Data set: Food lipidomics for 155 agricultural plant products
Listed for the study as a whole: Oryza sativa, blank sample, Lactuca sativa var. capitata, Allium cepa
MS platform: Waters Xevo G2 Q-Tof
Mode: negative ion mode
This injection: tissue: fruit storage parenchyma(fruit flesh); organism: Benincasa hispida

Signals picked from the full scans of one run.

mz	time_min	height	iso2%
187.939	10.93	2.3e2	-
322.718	10.94	3.8e2	-
669.461	10.94	2.9e2	-
300.196	10.94	1.7e2	-
197.810	10.95	5.6e2	-
142.883	10.95	2.5e2	-
123.052	10.96	3.5e2	-
119.947	10.97	2.5e2	-
694.443	10.97	1.8e2	-
318.720	10.97	1.8e2	-
146.964	10.98	4.1e2	-
195.810	10.98	4.0e2	-
324.715	10.98	2.9e2	-
130.042	10.98	2.1e2	-
485.280	10.98	1.8e2	-
669.457	10.98	4.3e2	-
124.051	10.98	2.3e2	-
257.820	10.98	2.2e2	-
300.200	10.99	1.7e2	-
199.802	10.99	2.6e2	-
106.042	11.00	2.7e2	-
695.461	11.00	2.0e2	-
320.716	11.01	3.7e2	-
219.843	11.02	2.6e2	-
695.472	11.03	2.7e2	-
121.041	11.03	2.2e2	-
672.472	11.03	2.9e2	-
122.036	11.03	1.9e2	-
142.885	11.03	2.4e2	-
696.466	11.04	2.2e2	-
432.626	11.04	2.3e2	-
319.224	11.04	1.6e2	-
671.472	11.05	4.5e2	-
123.055	11.05	3.4e2	-
430.633	11.05	3.3e2	-
243.893	11.05	1.8e2	-
195.813	11.05	4.6e2	-
199.806	11.05	3.1e2	-
137.010	11.05	1.7e2	-
148.050	11.06	2.0e2	-
670.458	11.06	1.7e2	-
182.838	11.06	1.6e2	-
671.458	11.06	4.8e2	-
669.457	11.06	2.4e2	-
695.463	11.07	2.7e2	-
134.031	11.07	1.9e2	-
138.020	11.07	2.1e2	-
485.285	11.07	1.6e2	-
159.981	11.08	3.0e2	-
320.720	11.08	3.5e2	-
130.042	11.09	2.7e2	-
136.053	11.09	1.9e2	-
182.836	11.09	2.7e2	-
134.035	11.10	2.6e2	-
300.210	11.10	1.6e2	-
127.049	11.10	2.3e2	-
159.892	11.10	1.8e2	-
219.847	11.11	3.3e2	-
669.451	11.11	2.3e2	-
199.808	11.12	2.6e2	-
695.467	11.12	2.5e2	-
199.804	11.13	1.8e2	-
344.193	11.13	1.7e2	-
243.902	11.13	3.7e2	-
187.941	11.13	2.0e2	-
106.038	11.13	1.8e2	-
320.718	11.14	3.5e2	-
124.052	11.14	2.2e2	-
189.863	11.14	1.7e2	-
136.050	11.15	2.8e2	-
125.036	11.15	2.7e2	-
695.465	11.16	2.7e2	-
146.962	11.16	4.2e2	-
671.465	11.17	4.5e2	-
100.936	11.17	4.3e2	-
320.714	11.17	3.5e2	-
179.857	11.17	1.9e2	-
197.807	11.18	4.8e2	-
219.845	11.18	4.6e2	-
148.049	11.18	3.7e2	-
756.451	11.18	1.6e2	-
693.456	11.18	3.5e2	-
669.453	11.19	4.1e2	-
110.038	11.19	1.9e2	-
134.037	11.20	2.3e2	-
221.845	11.20	1.9e2	-
318.720	11.21	2.5e2	-
130.996	11.22	3.0e2	-
671.471	11.22	4.4e2	-
243.899	11.22	2.7e2	-
754.420	11.23	2.3e2	-
127.051	11.24	1.8e2	-
148.053	11.24	1.7e2	-
322.716	11.25	4.0e2	-
243.950	11.25	1.9e2	-
485.283	11.25	2.5e2	-
219.846	11.26	3.4e2	-
697.478	11.26	2.4e2	-
695.471	11.26	5.1e2	-
672.461	11.26	2.6e2	-
148.051	11.26	1.9e2	-
221.840	11.27	3.2e2	-
134.037	11.27	2.9e2	-
322.714	11.28	3.0e2	-
123.056	11.28	2.6e2	-
670.456	11.28	2.0e2	-
107.023	11.28	1.6e2	-
243.899	11.29	3.3e2	-
106.040	11.29	2.7e2	-
245.893	11.29	2.0e2	-
318.722	11.30	2.5e2	-
231.933	11.30	2.2e2	-
127.051	11.30	2.7e2	-
142.884	11.30	2.6e2	-
162.889	11.30	2.0e2	-
137.033	11.30	1.8e2	-
187.943	11.31	2.4e2	-
130.994	11.32	1.8e2	-
182.834	11.32	2.2e2	-
119.945	11.33	3.7e2	-
221.844	11.33	3.1e2	-
134.034	11.33	1.9e2	-
159.974	11.33	2.4e2	-
137.036	11.33	1.8e2	-
322.716	11.34	4.5e2	-
243.903	11.34	3.0e2	-
121.037	11.34	2.0e2	-
121.027	11.34	1.8e2	-
669.449	11.34	2.9e2	-
257.820	11.35	1.8e2	-
139.006	11.35	1.7e2	-
144.877	11.35	4.6e2	-
299.200	11.36	4.3e2	-
670.463	11.36	2.8e2	-
127.055	11.36	1.9e2	-
136.051	11.36	2.7e2	-
255.819	11.36	2.6e2	-
106.038	11.36	2.0e2	-
195.813	11.37	4.1e2	-
197.807	11.37	5.0e2	-
243.897	11.37	3.9e2	-
134.892	11.37	2.4e2	-
138.019	11.37	1.9e2	-
695.469	11.38	4.4e2	-
122.035	11.38	2.8e2	-
162.838	11.38	2.6e2	-
245.894	11.39	2.0e2	-
124.050	11.39	2.1e2	-
142.882	11.40	2.8e2	-
134.034	11.40	2.0e2	-
672.463	11.40	2.8e2	-
671.458	11.40	2.6e2	-
219.846	11.40	4.0e2	-
243.902	11.40	3.1e2	-
119.023	11.40	3.0e2	-
123.056	11.41	2.4e2	-
106.040	11.42	2.2e2	-
199.806	11.42	3.6e2	-
124.052	11.42	2.3e2	-
320.723	11.42	2.0e2	-
136.049	11.43	1.7e2	-
158.979	11.43	5.6e2	-
182.838	11.44	2.2e2	-
695.471	11.45	3.5e2	-
142.880	11.45	3.2e2	-
320.717	11.45	2.8e2	-
322.716	11.45	4.2e2	-
199.801	11.45	2.2e2	-
101.935	11.45	1.7e2	-
121.046	11.45	1.6e2	-
694.449	11.45	4.3e2	-
119.946	11.45	1.9e2	-
150.069	11.45	1.8e2	-
243.901	11.46	2.6e2	-
187.941	11.47	2.5e2	-
695.462	11.47	4.2e2	-
693.438	11.48	3.2e2	-
181.938	11.49	1.9e2	-
162.897	11.49	4.0e2	-
107.026	11.49	1.6e2	-
322.710	11.50	3.7e2	-
146.875	11.50	1.7e2	-
320.712	11.51	3.5e2	-
669.458	11.51	3.4e2	-
159.979	11.51	1.8e2	-
187.936	11.51	1.6e2	-
130.038	11.51	1.7e2	-
121.032	11.52	3.4e2	-
110.035	11.52	2.0e2	-
322.714	11.53	4.0e2	-
195.809	11.54	4.1e2	-
693.454	11.54	3.6e2	-
320.715	11.54	2.8e2	-
182.838	11.54	2.4e2	-
324.719	11.54	1.8e2	-
255.821	11.54	2.5e2	-
221.843	11.54	2.6e2	-
255.828	11.55	1.6e2	-
134.039	11.55	4.2e2	-
123.059	11.55	2.3e2	-
119.948	11.55	1.9e2	-
199.807	11.56	2.9e2	-
181.934	11.56	1.9e2	-
144.882	11.56	5.3e2	-
187.941	11.56	2.3e2	-
148.052	11.57	2.4e2	-
219.843	11.58	2.2e2	-
182.830	11.58	1.8e2	-
257.819	11.59	2.0e2	-
106.041	11.59	1.8e2	-
123.055	11.59	2.3e2	-
124.052	11.59	1.9e2	-
231.932	11.60	2.4e2	-
696.470	11.60	1.8e2	-
146.968	11.61	5.5e2	-
187.943	11.61	2.5e2	-
221.842	11.61	2.0e2	-
119.949	11.61	1.9e2	-
693.446	11.62	2.9e2	-
139.002	11.62	2.3e2	-
318.718	11.62	2.2e2	-
671.462	11.63	5.2e2	-
320.716	11.63	4.0e2	-
127.054	11.64	2.5e2	-
130.043	11.64	2.5e2	-
125.035	11.64	1.6e2	-
669.446	11.64	4.9e2	-
322.713	11.64	4.1e2	-
123.055	11.64	1.8e2	-
134.037	11.65	3.0e2	-
199.805	11.65	2.9e2	-
148.052	11.65	2.0e2	-
693.466	11.66	3.8e2	-
197.809	11.66	5.2e2	-
257.818	11.66	2.4e2	-
110.038	11.67	3.0e2	-
695.472	11.67	2.9e2	-
195.816	11.68	3.5e2	-
164.837	11.68	1.6e2	-
669.455	11.68	3.1e2	-
320.721	11.69	2.3e2	-
121.039	11.69	1.7e2	-
159.975	11.69	1.8e2	-
320.713	11.69	4.2e2	-
107.022	11.70	3.8e2	-
146.968	11.70	3.5e2	-
243.897	11.70	2.6e2	-
160.889	11.70	1.8e2	-
102.933	11.71	3.8e2	-
146.966	11.71	5.0e2	-
299.203	11.71	4.9e2	-
180.862	11.71	2.1e2	-
318.719	11.72	3.5e2	-
195.811	11.73	4.4e2	-
124.052	11.73	2.9e2	-
199.803	11.73	3.6e2	-
142.883	11.74	3.3e2	-
299.203	11.75	3.7e2	-
697.478	11.75	2.3e2	-
695.468	11.75	3.8e2	-
257.818	11.76	2.4e2	-
219.843	11.76	3.8e2	-
243.895	11.76	2.5e2	-
219.848	11.77	3.9e2	-
221.846	11.77	1.8e2	-
162.841	11.77	2.0e2	-
126.054	11.77	3.5e2	-
157.933	11.78	2.1e2	-
119.946	11.78	2.4e2	-
123.055	11.78	2.3e2	-
127.052	11.78	1.9e2	-
756.456	11.79	2.8e2	-
144.871	11.79	2.4e2	-
243.950	11.79	2.0e2	-
159.066	11.80	1.7e2	-
174.861	11.80	1.7e2	-
286.756	11.80	1.7e2	-
187.939	11.81	2.6e2	-
142.881	11.81	1.8e2	-
162.897	11.81	2.2e2	-
669.452	11.82	3.3e2	-
195.810	11.82	3.8e2	-
320.720	11.82	3.7e2	-
693.453	11.82	2.5e2	-
125.037	11.82	1.8e2	-
127.051	11.83	2.1e2	-
146.965	11.83	5.5e2	-
138.018	11.83	2.5e2	-
106.043	11.84	4.5e2	-
669.465	11.84	2.5e2	-
673.466	11.84	1.8e2	-
197.808	11.84	5.2e2	-
187.945	11.84	3.3e2	-
734.463	11.84	1.7e2	-
322.718	11.84	4.3e2	-
221.844	11.84	2.8e2	-
121.041	11.84	2.7e2	-
142.885	11.85	2.4e2	-
137.036	11.85	2.2e2	-
669.441	11.86	5.0e2	-
299.202	11.86	4.6e2	-
243.899	11.86	3.5e2	-
693.462	11.86	2.1e2	-
121.044	11.86	2.1e2	-
134.036	11.87	1.8e2	-
107.027	11.87	1.6e2	-
142.881	11.88	3.7e2	-
324.716	11.88	1.6e2	-
182.837	11.89	2.2e2	-
257.821	11.89	2.6e2	-
199.810	11.90	2.4e2	-
318.724	11.90	1.6e2	-
119.949	11.90	1.6e2	-
195.813	11.91	4.5e2	-
485.286	11.91	2.4e2	-
130.039	11.91	1.8e2	-
671.476	11.92	4.1e2	-
106.040	11.93	2.0e2	-
219.846	11.93	5.1e2	-
122.033	11.93	4.0e2	-
324.712	11.94	2.2e2	-
669.449	11.94	4.2e2	-
146.967	11.95	4.9e2	-
245.900	11.95	1.7e2	-
187.943	11.95	2.9e2	-
137.034	11.95	2.8e2	-
124.050	11.95	1.7e2	-
320.718	11.96	3.7e2	-
136.053	11.96	1.9e2	-
243.902	11.97	3.5e2	-
195.808	11.98	5.4e2	-
162.842	11.98	2.8e2	-
162.892	11.98	1.7e2	-
144.882	11.98	4.4e2	-
148.052	11.99	1.8e2	-
219.846	12.01	3.1e2	-
672.458	12.01	2.0e2	-
182.837	12.01	1.8e2	-
130.040	12.02	2.0e2	-
696.479	12.02	1.9e2	-
199.803	12.02	1.8e2	-
187.939	12.02	3.8e2	-
144.886	12.02	2.0e2	-
243.898	12.03	3.5e2	-
106.043	12.03	3.3e2	-
197.808	12.03	5.5e2	-
322.716	12.03	3.6e2	-
324.719	12.03	2.6e2	-
299.202	12.04	4.2e2	-
101.935	12.05	1.9e2	-
669.443	12.06	3.9e2	-
142.885	12.08	3.2e2	-
320.717	12.09	4.7e2	-
138.021	12.09	1.8e2	-
245.958	12.09	2.2e2	-
322.720	12.09	5.2e2	-
695.466	12.09	3.6e2	-
134.037	12.10	2.4e2	-
119.949	12.10	2.1e2	-
160.891	12.10	3.4e2	-
187.945	12.10	1.8e2	-
320.721	12.11	4.0e2	-
181.941	12.11	2.5e2	-
123.056	12.11	2.4e2	-
142.881	12.11	4.1e2	-
146.968	12.12	4.4e2	-
257.821	12.12	2.4e2	-
199.807	12.12	2.3e2	-
318.720	12.13	1.9e2	-
492.105	12.14	1.6e2	-
100.935	12.14	5.4e2	-
669.453	12.14	4.9e2	-
134.898	12.14	1.6e2	-
146.963	12.15	3.5e2	-
197.811	12.15	3.1e2	-
124.052	12.16	2.2e2	-
672.472	12.16	2.5e2	-
125.036	12.16	1.6e2	-
494.119	12.16	3.5e2	-
221.846	12.16	2.3e2	-
162.899	12.16	2.0e2	-
159.979	12.16	1.7e2	-
152.048	12.16	1.6e2	-
197.807	12.18	4.6e2	-
107.026	12.18	2.6e2	-
299.202	12.19	5.0e2	-
734.475	12.19	1.7e2	-
146.967	12.20	4.7e2	-
693.449	12.20	3.0e2	-
136.052	12.20	2.7e2	-
324.717	12.20	4.5e2	-
320.720	12.21	2.6e2	-
695.470	12.21	3.0e2	-
137.008	12.21	2.1e2	-
122.036	12.21	1.6e2	-
160.898	12.21	2.7e2	-
219.844	12.22	5.3e2	-
187.940	12.22	3.3e2	-
144.880	12.22	3.2e2	-
199.805	12.23	2.8e2	-
